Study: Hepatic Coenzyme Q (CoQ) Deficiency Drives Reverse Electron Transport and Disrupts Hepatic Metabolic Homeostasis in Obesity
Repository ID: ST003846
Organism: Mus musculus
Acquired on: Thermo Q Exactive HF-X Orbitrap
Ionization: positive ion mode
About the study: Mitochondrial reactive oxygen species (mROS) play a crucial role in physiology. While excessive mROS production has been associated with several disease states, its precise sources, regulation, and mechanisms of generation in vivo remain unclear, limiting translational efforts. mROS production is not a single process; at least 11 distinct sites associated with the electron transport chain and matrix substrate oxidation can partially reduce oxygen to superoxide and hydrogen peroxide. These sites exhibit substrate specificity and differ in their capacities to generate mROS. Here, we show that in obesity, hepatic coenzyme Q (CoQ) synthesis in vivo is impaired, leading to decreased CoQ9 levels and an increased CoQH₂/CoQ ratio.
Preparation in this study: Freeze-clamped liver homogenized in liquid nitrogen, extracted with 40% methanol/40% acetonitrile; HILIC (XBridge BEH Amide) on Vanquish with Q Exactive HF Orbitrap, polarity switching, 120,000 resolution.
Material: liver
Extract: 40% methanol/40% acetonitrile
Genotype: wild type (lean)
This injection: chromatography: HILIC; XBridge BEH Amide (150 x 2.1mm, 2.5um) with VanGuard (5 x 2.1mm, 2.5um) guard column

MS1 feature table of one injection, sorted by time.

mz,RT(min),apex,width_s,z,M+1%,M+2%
505.161,7.26,8.1e4,9,-,-,-
443.117,7.26,7.3e4,7,2,30,-
477.162,7.26,7.1e4,6,-,-,-
168.006,7.26,5.5e4,9,-,-,-
225.016,7.26,5.5e4,13,-,-,-
611.168,7.26,5.2e4,6,2,37,-
210.997,7.26,4.6e4,10,-,-,-
242.054,7.26,4.6e4,94,-,-,-
85.029,7.26,3.8e4,11,-,-,-
164.991,7.26,3.4e4,51,-,-,-
513.144,7.26,3.4e4,6,-,-,-
605.151,7.26,3.1e4,6,-,-,-
376.042,7.26,3.1e4,7,-,-,-
354.060,7.26,3.0e4,9,-,-,-
250.025,7.26,2.7e4,11,-,-,-
544.093,7.26,2.5e4,6,-,-,-
345.002,7.26,2.4e4,20,-,-,-
289.993,7.26,2.4e4,9,-,-,-
608.661,7.26,2.3e4,7,-,-,-
543.117,7.26,1.9e4,5,-,-,-
863.244,7.26,1.9e4,5,-,-,-
244.023,7.26,1.9e4,9,-,-,-
205.130,7.26,1.8e4,6,-,-,-
206.067,7.26,1.7e4,19,-,-,-
483.179,7.26,1.5e4,7,-,-,-
207.014,7.28,1.3e5,11,-,-,-
353.074,7.28,1.3e5,11,-,-,-
267.027,7.28,1.2e5,14,-,-,-
608.160,7.28,7.9e4,6,-,-,-
162.993,7.28,7.5e4,51,-,-,-
268.011,7.28,6.1e4,9,-,-,-
262.129,7.28,6.0e4,10,-,-,-
194.886,7.28,5.1e4,39,-,-,-
220.895,7.28,3.8e4,37,-,-,-
267.134,7.28,3.0e4,5,-,-,-
263.017,7.28,2.5e4,6,-,-,-
171.993,7.28,2.5e4,34,-,-,-
695.695,7.28,2.4e4,5,2,115,-
161.985,7.28,2.1e4,11,-,-,-
532.120,7.28,1.8e4,6,-,-,-
120.983,7.28,1.8e4,15,-,-,-
295.098,7.28,1.8e4,13,-,-,-
692.686,7.28,1.7e4,7,-,-,-
211.181,7.28,1.5e4,10,-,-,-
203.139,7.30,7.7e4,7,-,-,-
147.045,7.30,7.6e4,6,-,-,-
322.848,7.30,5.3e4,80,-,-,-
375.057,7.30,4.9e4,13,-,-,-
144.951,7.30,4.9e4,29,-,-,-
176.128,7.30,4.1e4,11,-,-,-
365.105,7.30,2.9e4,9,-,-,-
205.170,7.30,2.7e4,213,-,-,-
146.948,7.30,2.3e4,27,-,-,-
543.107,7.30,1.8e4,11,-,-,-
273.921,7.30,1.5e4,11,-,-,-
252.144,7.32,8.5e4,7,-,-,-
381.073,7.32,5.2e4,13,-,-,-
430.162,7.32,4.2e4,13,-,-,-
131.056,7.32,3.7e4,11,-,-,-
132.057,7.32,3.7e4,13,-,-,-
149.083,7.32,3.7e4,11,-,-,-
147.013,7.32,2.9e4,19,-,-,-
549.125,7.32,2.4e4,10,-,-,-
349.029,7.32,2.4e4,11,-,-,-
185.959,7.32,2.2e4,50,-,-,-
302.206,7.32,2.1e4,45,-,-,-
189.998,7.32,2.0e4,17,-,-,-
290.988,7.32,1.9e4,13,-,-,-
257.073,7.32,1.6e4,44,-,-,-
112.087,7.32,1.6e4,24,-,-,-
213.022,7.34,1.8e5,15,-,-,-
192.888,7.34,6.8e4,39,-,-,-
236.916,7.34,5.8e4,58,-,-,-
265.887,7.34,5.0e4,12,-,-,-
161.165,7.34,3.5e4,10,-,-,-
227.035,7.34,3.5e4,56,-,-,-
189.010,7.34,3.1e4,61,-,-,-
435.078,7.34,2.6e4,11,-,-,-
307.019,7.34,2.2e4,9,-,-,-
172.988,7.34,2.1e4,14,-,-,-
451.100,7.34,2.0e4,10,-,-,-
465.056,7.34,2.0e4,9,-,-,-
156.138,7.34,1.9e4,47,-,-,-
163.112,7.34,1.5e4,51,-,-,-
274.941,7.37,1.1e5,58,-,-,-
130.077,7.37,8.4e4,14,-,-,-
253.015,7.37,7.7e4,7,-,-,-
147.109,7.37,7.5e4,14,-,-,-
145.014,7.37,4.2e4,14,-,-,-
300.126,7.37,3.5e4,536,-,-,-
168.946,7.37,3.3e4,6,-,-,-
318.987,7.37,2.6e4,10,-,-,-
312.970,7.37,2.5e4,11,-,-,-
343.004,7.37,2.5e4,41,-,-,-
228.996,7.37,2.4e4,5,-,-,-
244.932,7.37,2.3e4,6,-,-,-
195.172,7.37,2.0e4,145,-,-,-
187.004,7.37,1.5e4,57,-,-,-
139.988,7.37,1.5e4,31,-,-,-
222.893,7.39,4.3e4,15,-,-,-
616.194,7.39,2.8e4,5,-,-,-
278.938,7.39,2.6e4,35,-,-,-
328.139,7.39,2.1e4,7,-,-,-
252.940,7.39,1.6e4,11,-,-,-
358.368,7.41,4.3e4,61,-,-,-
360.202,7.41,3.6e4,18,-,-,-
326.844,7.41,2.8e4,38,-,-,-
342.113,7.41,2.7e4,10,-,-,-
213.153,7.41,1.9e4,67,-,-,-
705.247,7.43,7.9e4,6,-,-,-
124.087,7.43,6.7e4,342,-,-,-
442.126,7.43,3.6e4,6,-,-,-
178.116,7.43,3.2e4,366,-,-,-
232.170,7.43,2.0e4,10,-,-,-
198.974,7.45,1.0e5,12,-,-,-
296.057,7.45,8.9e4,7,-,-,-
559.177,7.45,8.1e4,9,-,-,-
534.187,7.45,8.0e4,6,-,-,-
408.965,7.45,7.9e4,8,-,-,-
451.989,7.45,7.5e4,8,-,-,-
207.207,7.45,7.5e4,8,-,-,-
281.089,7.45,6.7e4,14,-,-,-
619.198,7.45,4.6e4,8,-,-,-
280.177,7.45,4.4e4,12,-,-,-
257.090,7.45,4.0e4,9,-,-,-
240.181,7.45,3.8e4,28,-,-,-
284.206,7.45,3.0e4,10,-,-,-
408.644,7.45,2.9e4,6,-,-,-
172.170,7.45,2.0e4,127,-,-,-
179.126,7.45,2.0e4,100,-,-,-
239.216,7.45,1.8e4,60,-,-,-
277.084,7.47,2.1e5,8,2,26,-
362.095,7.47,1.9e5,12,1,14,-
361.059,7.47,1.0e5,8,-,-,-
322.030,7.47,9.8e4,8,-,-,-
410.963,7.47,8.8e4,8,-,-,-
405.635,7.47,8.3e4,8,-,-,-
316.175,7.47,7.9e4,11,-,-,-
794.800,7.47,7.8e4,5,-,-,-
449.991,7.47,7.4e4,8,-,-,-
772.316,7.47,5.6e4,5,-,-,-
810.272,7.47,5.4e4,5,-,-,-
299.066,7.47,3.9e4,9,-,-,-
350.187,7.47,3.5e4,20,-,-,-
735.162,7.47,2.9e4,8,-,-,-
101.060,7.47,2.7e4,18,-,-,-
537.421,7.47,2.4e4,7,-,-,-
403.233,7.47,2.3e4,85,-,-,-
536.971,7.47,2.1e4,8,-,-,-
116.107,7.47,2.0e4,62,-,-,-
316.163,7.49,1.7e5,9,-,-,-
378.060,7.49,1.2e5,8,-,-,-
86.097,7.49,1.1e5,9,-,-,-
363.057,7.49,7.5e4,7,-,-,-
336.050,7.49,6.7e4,9,-,-,-
621.220,7.49,5.9e4,8,-,-,-
98.985,7.49,5.6e4,7,-,-,-
361.210,7.49,5.5e4,7,-,-,-
257.086,7.49,3.3e4,8,-,-,-
71.073,7.49,3.3e4,8,-,-,-
166.063,7.49,3.2e4,5,-,-,-
362.084,7.49,3.0e4,10,-,-,-
175.123,7.49,2.9e4,65,-,-,-
122.097,7.49,1.8e4,84,-,-,-
302.074,7.51,1.4e5,12,-,-,-
324.056,7.51,3.8e4,10,-,-,-
342.067,7.51,2.7e4,9,-,-,-
247.129,7.54,1.4e5,9,-,-,-
407.117,7.54,8.8e4,9,-,-,-
360.124,7.54,7.7e4,5,-,-,-
324.846,7.54,7.1e4,58,-,-,-
106.958,7.54,2.0e4,15,-,-,-
157.134,7.54,1.6e4,104,-,-,-
102.969,7.54,1.5e4,12,-,-,-
298.064,7.56,1.0e5,17,-,-,-
88.040,7.56,4.5e4,10,-,-,-
204.018,7.56,3.2e4,9,-,-,-
125.108,7.56,2.4e4,114,-,-,-
134.097,7.56,2.2e4,312,-,-,-
233.150,7.58,9.8e4,9,-,-,-
226.000,7.58,2.4e4,8,-,-,-
213.022,7.58,2.1e4,8,-,-,-
345.002,7.58,1.9e4,38,-,-,-
183.990,7.58,1.9e4,8,-,-,-
144.065,7.58,1.7e4,7,-,-,-
137.984,7.58,1.6e4,11,-,-,-
156.138,7.58,1.6e4,63,-,-,-
150.014,7.60,1.1e5,10,-,-,-
392.288,7.60,2.6e4,65,-,-,-
274.975,7.60,2.5e4,10,-,-,-
205.972,7.60,2.2e4,8,-,-,-
171.996,7.60,2.0e4,7,-,-,-
250.892,7.60,1.6e4,8,-,-,-
198.124,7.63,2.1e5,7,-,-,-
154.134,7.63,5.9e4,8,-,-,-
274.910,7.63,4.4e4,10,-,-,-
220.106,7.63,4.1e4,7,-,-,-
310.904,7.63,3.2e4,8,-,-,-
302.974,7.63,2.9e4,10,-,-,-
164.991,7.63,2.1e4,80,-,-,-
326.935,7.63,1.7e4,8,-,-,-
351.099,7.63,1.7e4,7,-,-,-
234.918,7.66,1.4e5,12,-,-,-
202.922,7.66,7.9e4,12,-,-,-
168.946,7.66,7.5e4,10,-,-,-
244.932,7.66,6.1e4,11,-,-,-
162.929,7.66,5.4e4,12,-,-,-
157.084,7.66,2.0e4,6,-,-,-
214.895,7.66,2.0e4,79,-,-,-
318.900,7.66,1.8e4,8,-,-,-
144.928,7.68,5.8e4,15,-,-,-
268.893,7.68,4.3e4,10,-,-,-
278.106,7.68,2.8e4,11,-,-,-
350.896,7.68,1.7e4,7,-,-,-
290.160,7.70,5.3e4,15,-,-,-
130.087,7.70,3.2e4,13,-,-,-
260.149,7.70,2.2e4,10,-,-,-
234.035,7.70,2.1e4,14,-,-,-
304.139,7.72,2.0e5,10,1,11,-
276.144,7.72,6.2e4,10,-,-,-
164.930,7.72,2.5e4,10,-,-,-
397.124,7.72,2.2e4,10,-,-,-
287.092,7.72,1.5e4,24,-,-,-
517.130,7.74,8.8e4,8,-,-,-
221.019,7.74,8.2e4,8,-,-,-
430.162,7.74,7.6e4,13,-,-,-
120.066,7.74,7.1e4,8,-,-,-
220.956,7.74,5.8e4,11,-,-,-
275.992,7.74,5.6e4,11,-,-,-
407.111,7.74,4.9e4,10,-,-,-
136.062,7.74,4.8e4,14,-,-,-
189.087,7.74,4.1e4,8,-,-,-
315.985,7.74,3.3e4,11,-,-,-
342.030,7.74,2.8e4,10,-,-,-
282.009,7.74,2.7e4,10,-,-,-
381.956,7.74,2.2e4,10,-,-,-
304.939,7.74,2.2e4,13,-,-,-
185.033,7.74,2.1e4,20,-,-,-
357.995,7.74,1.8e4,8,-,-,-
204.123,7.74,1.7e4,26,-,-,-
302.103,7.74,1.6e4,16,-,-,-
344.114,7.74,1.5e4,15,-,-,-
133.076,7.74,1.5e4,35,-,-,-
176.993,7.77,1.9e5,7,-,-,-
475.083,7.77,1.9e5,7,-,-,-
497.065,7.77,1.7e5,7,-,-,-
712.121,7.77,1.2e5,7,-,-,-
734.103,7.77,9.7e4,7,-,-,-
314.031,7.77,9.4e4,8,-,-,-
690.139,7.77,8.9e4,6,-,-,-
173.021,7.77,6.7e4,7,-,-,-
615.584,7.77,6.1e4,6,-,-,-
98.985,7.77,6.0e4,7,-,-,-
336.013,7.77,4.8e4,8,-,-,-
276.001,7.77,4.5e4,10,-,-,-
295.037,7.77,4.2e4,9,-,-,-
469.066,7.77,3.4e4,7,-,-,-
501.199,7.77,3.1e4,10,-,-,-
491.048,7.77,3.0e4,6,-,-,-
289.071,7.77,2.9e4,17,-,-,-
250.941,7.77,2.7e4,55,-,-,-
457.161,7.77,2.6e4,10,-,-,-
334.137,7.77,2.4e4,11,-,-,-
217.061,7.77,2.4e4,6,-,-,-
283.084,7.77,2.3e4,14,-,-,-
272.021,7.77,2.1e4,8,-,-,-
90.056,7.77,1.9e4,24,-,-,-
157.061,7.77,1.8e4,24,-,-,-
132.077,7.77,1.8e4,24,-,-,-
292.127,7.77,1.8e4,13,-,-,-
229.118,7.77,1.8e4,8,-,-,-
395.196,7.77,1.7e4,11,-,-,-
572.236,7.77,1.6e4,7,-,-,-
528.199,7.77,1.5e4,9,-,-,-
254.019,7.79,1.6e5,7,-,-,-
359.125,7.79,1.5e5,16,1,14,-
254.010,7.79,8.9e4,8,-,-,-
130.159,7.79,8.3e4,134,-,-,-
242.115,7.79,4.4e4,6,-,-,-
360.150,7.79,3.8e4,21,-,-,-
400.133,7.79,3.8e4,7,-,-,-
264.097,7.79,3.2e4,6,-,-,-
291.155,7.79,2.7e4,11,-,-,-
375.099,7.79,2.7e4,22,-,-,-
330.098,7.79,2.2e4,11,-,-,-
174.128,7.79,1.8e4,90,-,-,-
259.061,7.79,1.6e4,11,-,-,-
365.106,7.82,1.6e5,11,1,15,-
172.061,7.82,1.2e5,13,-,-,-
386.125,7.82,5.6e4,14,-,-,-
281.048,7.82,5.5e4,13,-,-,-
302.160,7.82,5.2e4,10,-,-,-
245.107,7.82,4.6e4,24,-,-,-
288.144,7.82,4.4e4,13,-,-,-
378.151,7.82,4.3e4,7,-,-,-
476.052,7.82,3.4e4,10,-,-,-
401.214,7.82,2.6e4,10,-,-,-
261.077,7.82,2.3e4,18,-,-,-
252.940,7.82,2.1e4,73,-,-,-
274.023,7.82,2.1e4,11,-,-,-
400.036,7.82,2.1e4,11,-,-,-
297.202,7.82,1.8e4,60,-,-,-
210.074,7.82,1.7e4,9,-,-,-
248.095,7.84,8.8e4,12,-,-,-
265.116,7.84,5.8e4,57,-,-,-
293.084,7.84,4.4e4,7,-,-,-
381.079,7.84,3.6e4,10,-,-,-
134.081,7.84,2.5e4,7,-,-,-
422.018,7.84,2.5e4,6,-,-,-
263.038,7.84,2.1e4,11,-,-,-
325.113,7.84,1.8e4,20,-,-,-
449.337,7.84,1.7e4,74,-,-,-
232.997,7.84,1.5e4,10,-,-,-
239.014,7.87,1.4e5,15,-,-,-
381.298,7.89,1.5e4,39,-,-,-
178.142,7.89,1.5e4,87,-,-,-
184.980,7.91,1.7e5,8,-,-,-
162.998,7.91,8.5e4,8,-,-,-
224.972,7.91,7.9e4,8,-,-,-
290.944,7.91,4.5e4,7,-,-,-
217.155,7.91,3.3e4,10,-,-,-
238.984,7.91,2.3e4,9,-,-,-
219.027,7.91,2.2e4,7,-,-,-
284.927,7.91,2.1e4,7,-,-,-
324.920,7.91,2.0e4,5,-,-,-
324.988,7.91,1.9e4,5,-,-,-
260.966,7.91,1.8e4,7,-,-,-
218.955,7.91,1.5e4,7,-,-,-
390.891,7.91,1.5e4,5,-,-,-
133.061,7.93,1.8e5,15,-,-,-
155.043,7.93,1.3e5,12,-,-,-
322.107,7.93,5.9e4,10,-,-,-
177.025,7.93,5.0e4,14,-,-,-
279.039,7.93,4.5e4,8,-,-,-
87.056,7.93,2.9e4,15,-,-,-
383.116,7.93,2.6e4,5,-,-,-
259.010,7.93,2.5e4,8,-,-,-
113.071,7.93,2.4e4,12,-,-,-
301.021,7.93,2.3e4,7,-,-,-
330.937,7.93,1.7e4,7,-,-,-
302.144,7.93,1.6e4,24,-,-,-
148.061,7.95,1.2e5,9,-,-,-
214.059,7.95,4.6e4,13,-,-,-
220.067,7.95,3.4e4,10,-,-,-
369.213,7.95,2.3e4,28,-,-,-
152.949,7.95,2.3e4,76,-,-,-
199.007,7.95,1.6e4,14,-,-,-
393.298,7.98,4.9e4,42,1,29,-
88.040,7.98,2.6e4,11,-,-,-
206.067,8.00,1.5e4,79,-,-,-
374.858,8.02,2.5e4,17,-,-,-
229.034,8.02,1.5e4,13,-,-,-
402.883,8.02,1.5e4,14,-,-,-
320.170,8.05,3.4e4,10,-,-,-
261.110,8.05,2.0e4,87,-,-,-
144.951,8.05,1.9e4,14,-,-,-
304.139,8.05,1.5e4,9,-,-,-
276.192,8.07,4.2e4,8,-,-,-
164.007,8.07,3.2e4,76,-,-,-
340.882,8.07,2.7e4,16,-,-,-
255.065,8.07,2.2e4,7,-,-,-
343.004,8.07,2.0e4,43,-,-,-
351.099,8.07,1.9e4,24,-,-,-
234.918,8.10,1.9e5,21,-,-,-
244.932,8.10,9.6e4,18,-,-,-
268.893,8.10,6.9e4,18,-,-,-
274.910,8.10,6.3e4,18,-,-,-
350.896,8.10,3.2e4,18,-,-,-
318.900,8.10,2.7e4,17,-,-,-
344.879,8.10,1.9e4,14,-,-,-
226.988,8.10,1.8e4,21,-,-,-
392.907,8.10,1.5e4,14,-,-,-
314.147,8.10,1.5e4,58,-,-,-
416.868,8.10,1.5e4,13,-,-,-
288.144,8.12,1.3e5,9,1,10,-
144.928,8.12,6.7e4,24,-,-,-
162.009,8.12,6.6e4,74,-,-,-
335.125,8.12,4.2e4,72,-,-,-
134.081,8.12,3.2e4,7,-,-,-
326.935,8.12,2.9e4,16,-,-,-
334.865,8.12,2.1e4,16,-,-,-
250.892,8.12,2.0e4,20,-,-,-
250.949,8.12,1.9e4,17,-,-,-
296.918,8.12,1.5e4,18,-,-,-
808.146,8.12,1.5e4,6,-,-,-
168.946,8.15,1.0e5,20,-,-,-
786.165,8.15,6.8e4,7,1,30,-
202.922,8.17,1.2e5,18,-,-,-
233.113,8.17,7.8e4,9,-,-,-
326.108,8.17,6.4e4,10,-,-,-
302.974,8.17,4.2e4,20,-,-,-
308.097,8.17,3.4e4,10,-,-,-
348.090,8.17,3.1e4,9,-,-,-
308.886,8.17,2.5e4,17,-,-,-
368.946,8.17,2.0e4,18,-,-,-
362.929,8.17,1.5e4,13,-,-,-
357.213,8.19,3.2e4,31,-,-,-
137.984,8.19,2.1e4,14,-,-,-
144.063,8.19,1.8e4,13,-,-,-
320.918,8.19,1.7e4,16,-,-,-
